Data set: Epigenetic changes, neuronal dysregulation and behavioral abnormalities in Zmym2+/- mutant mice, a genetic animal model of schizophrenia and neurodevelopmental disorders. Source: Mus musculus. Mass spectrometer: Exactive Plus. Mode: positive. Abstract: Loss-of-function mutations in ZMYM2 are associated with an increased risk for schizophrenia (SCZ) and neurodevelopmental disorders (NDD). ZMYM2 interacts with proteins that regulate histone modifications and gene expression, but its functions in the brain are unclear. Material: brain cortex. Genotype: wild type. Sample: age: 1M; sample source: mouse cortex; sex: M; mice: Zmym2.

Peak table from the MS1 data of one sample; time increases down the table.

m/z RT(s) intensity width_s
792.554 501 6.4e5 4
858.502 501 4.0e5 3
824.555 501 3.5e5 3
741.531 501 1.7e5 3
852.478 501 1.5e5 3
868.521 501 1.3e5 3
839.532 501 1.3e5 3
811.538 501 1.1e5 2
804.413 501 9.0e4 4
717.230 501 8.9e4 3
365.277 501 8.0e4 38
776.581 501 7.2e4 5
553.424 501 3.0e5 5
830.495 501 2.6e5 4
887.514 501 1.6e5 7
812.546 501 1.4e5 1
750.507 501 1.2e5 3
716.229 501 1.0e5 4
658.526 501 1.0e5 9
965.467 501 9.2e4 6
230.248 501 8.1e4 110
598.468 501 7.9e4 11
369.352 501 3.7e5 6
562.484 501 1.1e5 3
752.520 501 1.0e5 4
316.285 501 7.4e4 10
530.479 501 7.4e4 6
495.441 502 1.1e5 6
562.520 502 8.7e4 6
982.458 502 7.3e4 4
971.487 502 7.2e4 3
585.357 502 9.8e4 5
815.033 502 8.4e4 5
569.382 502 3.9e5 5
578.442 502 2.6e5 3
535.434 502 1.8e5 6
898.484 502 1.4e5 4
394.295 502 1.3e5 54
245.132 502 1.1e5 61
988.475 503 2.3e5 4
639.497 503 1.8e5 6
492.442 503 1.8e5 3
736.584 503 1.4e5 3
506.457 503 1.0e5 3
890.575 503 8.4e4 3
761.517 503 9.9e4 3
897.481 503 3.2e5 3
862.543 503 7.3e4 3
744.553 503 3.6e5 10
456.441 503 1.2e5 5
502.484 503 1.2e5 4
892.528 503 9.1e4 3
575.504 503 7.6e4 6
852.553 504 5.0e5 7
834.504 504 2.8e5 4
439.415 504 2.4e5 5
760.515 504 1.7e5 6
453.430 504 1.1e5 6
764.542 504 8.4e4 2
944.541 504 7.7e4 4
497.397 504 7.7e4 5
720.563 504 4.3e5 3
726.589 504 2.7e5 5
937.531 504 1.2e5 6
961.530 504 2.4e5 4
856.487 504 1.1e5 3
572.503 504 7.1e4 3
493.424 504 2.2e5 5
741.493 504 1.7e5 3
523.473 504 9.5e4 6
724.572 504 7.4e4 5
768.555 505 7.5e5 4
810.503 505 2.0e5 4
434.275 505 1.2e5 60
450.358 506 7.1e5 59
784.513 506 5.9e5 4
793.501 506 3.2e5 3
815.480 506 1.3e5 3
863.514 506 8.1e4 6
788.548 506 5.7e5 3
425.399 506 2.5e5 5
477.370 506 1.3e5 56
414.357 506 8.4e4 58
602.513 506 8.6e4 5
806.495 506 9.5e4 5
399.251 507 1.2e5 63
519.439 507 8.7e4 8
889.530 507 9.4e4 3
528.499 507 9.0e4 6
488.468 507 8.2e4 9
764.559 507 1.9e5 3
809.581 507 1.7e5 1
926.576 507 1.3e5 4
740.519 507 1.3e5 4
833.494 507 1.1e5 4
554.443 507 9.3e4 9
290.297 507 8.7e4 108
823.528 508 5.7e5 4
866.551 508 5.1e5 3
784.575 508 4.1e5 5
841.518 508 3.9e5 4
772.516 508 1.7e5 6
876.473 508 9.8e4 4
858.528 508 9.3e4 5
602.371 508 8.8e4 2
591.380 508 8.0e4 3
297.243 508 7.6e4 9
465.431 508 7.2e4 4
523.520 508 8.0e4 6
812.493 508 1.4e5 6
752.028 508 1.1e5 3
332.316 508 9.7e4 104
867.554 508 2.2e5 4
712.490 508 1.1e5 4
428.373 508 1.1e5 53
914.534 508 1.1e5 2
734.628 508 9.5e4 3
908.468 508 9.2e4 5
292.103 508 7.5e4 2
509.420 508 7.4e4 3
838.537 509 5.7e5 4
790.607 509 4.7e5 7
750.585 509 4.0e5 3
744.047 509 3.5e5 3
385.754 509 2.2e5 4
816.510 509 1.7e5 3
855.488 509 1.6e5 5
881.588 509 1.3e5 4
890.656 509 9.0e4 3
244.453 509 8.1e4 7
556.422 509 7.7e4 2
274.092 509 7.2e4 3
852.521 509 2.2e5 3
873.479 509 1.2e5 3
710.593 509 3.2e5 3
878.493 509 2.6e5 4
576.476 509 2.0e5 4
790.553 509 1.4e5 1
839.015 509 1.3e5 4
787.510 509 1.0e5 2
327.078 509 8.3e4 101
810.567 510 2.1e5 4
858.518 510 1.0e5 3
649.519 510 9.3e4 7
737.569 510 8.1e4 7
344.227 510 7.5e4 34
856.511 510 6.6e5 5
776.582 510 1.2e5 5
846.510 510 1.1e5 2
761.588 510 1.0e5 4
872.476 510 9.3e4 2
330.300 510 9.5e4 6
486.379 510 7.3e4 14
776.522 510 1.3e5 2
773.585 510 1.1e5 4
339.290 510 8.7e4 11
857.514 511 3.0e5 5
467.410 511 2.7e5 3
753.554 511 1.9e5 3
842.526 511 1.8e5 5
774.953 511 8.0e4 2
779.601 511 1.5e5 3
1014.492 511 1.2e5 4
549.452 511 8.1e4 2
424.364 511 8.0e4 3
665.512 511 7.3e4 2
582.547 511 8.8e4 1
767.546 511 3.4e5 3
923.498 511 2.7e5 3
819.563 511 2.4e5 3
384.273 511 2.1e5 4
489.392 511 1.5e5 3
752.075 511 1.3e5 2
742.064 511 1.2e5 2
888.557 511 1.1e5 2
754.575 511 1.1e5 3
561.450 511 1.1e5 6
910.544 511 9.9e4 2
929.513 512 7.2e5 3
778.595 512 2.6e5 3
837.543 512 1.9e5 4
842.023 512 1.4e5 4
556.495 512 1.3e5 6
727.572 512 1.3e5 2
705.591 512 7.6e5 3
753.054 512 4.7e5 3
887.553 512 4.6e5 4
909.538 512 2.8e5 3
791.066 512 1.7e5 2
384.774 512 1.1e5 3
750.549 512 7.3e4 3
906.527 512 5.2e5 3
790.061 512 3.3e5 3
749.618 512 3.2e5 5
928.507 512 2.1e5 3
786.530 512 1.6e5 2
299.258 512 9.6e4 2
526.411 512 7.4e4 16
548.504 513 1.3e5 2
421.336 513 1.1e5 15
